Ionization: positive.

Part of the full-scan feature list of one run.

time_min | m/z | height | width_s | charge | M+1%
13.82 | 570.479 | 3.2e1 | 6 | - | -
13.82 | 101.078 | 2.8e1 | 13 | - | -
13.86 | 186.988 | 2.6e1 | 10 | - | -
13.89 | 702.569 | 6.1e1 | 31 | - | -
13.93 | 145.963 | 4.2e1 | 58 | - | -
13.93 | 113.970 | 3.4e1 | 36 | - | -
13.94 | 658.533 | 6.6e1 | 16 | - | -
13.94 | 139.994 | 2.5e1 | 23 | - | -
14.05 | 570.480 | 6.2e1 | 24 | - | -
14.08 | 526.457 | 6.1e1 | 11 | - | -
14.10 | 184.993 | 4.4e1 | 43 | - | -
14.13 | 111.023 | 1.1e2 | 9 | - | -
14.13 | 112.021 | 4.7e1 | 18 | - | -
14.13 | 482.425 | 3.5e1 | 9 | 1 | 46
14.15 | 746.594 | 5.6e1 | 9 | - | -
14.22 | 659.542 | 3.1e1 | 7 | - | -
14.23 | 658.542 | 6.4e1 | 27 | 1 | 48
14.28 | 614.511 | 7.3e1 | 10 | - | -
14.32 | 243.897 | 5.1e1 | 37 | - | -
14.37 | 526.453 | 6.2e1 | 11 | - | -
14.37 | 117.969 | 2.9e1 | 11 | - | -
14.40 | 482.431 | 3.7e1 | 13 | - | -
14.47 | 145.960 | 3.4e1 | 8 | - | -
14.50 | 658.536 | 3.6e1 | 11 | - | -
14.50 | 427.402 | 2.5e1 | 7 | - | -
14.57 | 570.479 | 3.0e1 | 9 | - | -
14.57 | 614.507 | 2.7e1 | 12 | - | -
14.61 | 101.971 | 2.8e1 | 40 | - | -
14.62 | 113.971 | 2.4e1 | 23 | - | -
14.64 | 427.398 | 4.3e1 | 16 | - | -
14.64 | 117.968 | 2.9e1 | 14 | - | -
14.64 | 526.454 | 2.5e1 | 18 | - | -
14.69 | 256.278 | 7.2e1 | 6 | 1 | 28
14.76 | 184.997 | 3.1e1 | 12 | - | -
14.86 | 427.393 | 3.4e1 | 7 | - | -
14.91 | 282.292 | 7.2e1 | 8 | - | -
14.91 | 117.964 | 2.6e1 | 11 | - | -
14.93 | 139.993 | 3.0e1 | 17 | - | -
15.12 | 141.967 | 3.6e1 | 12 | - | -
15.13 | 111.023 | 1.3e2 | 16 | - | -
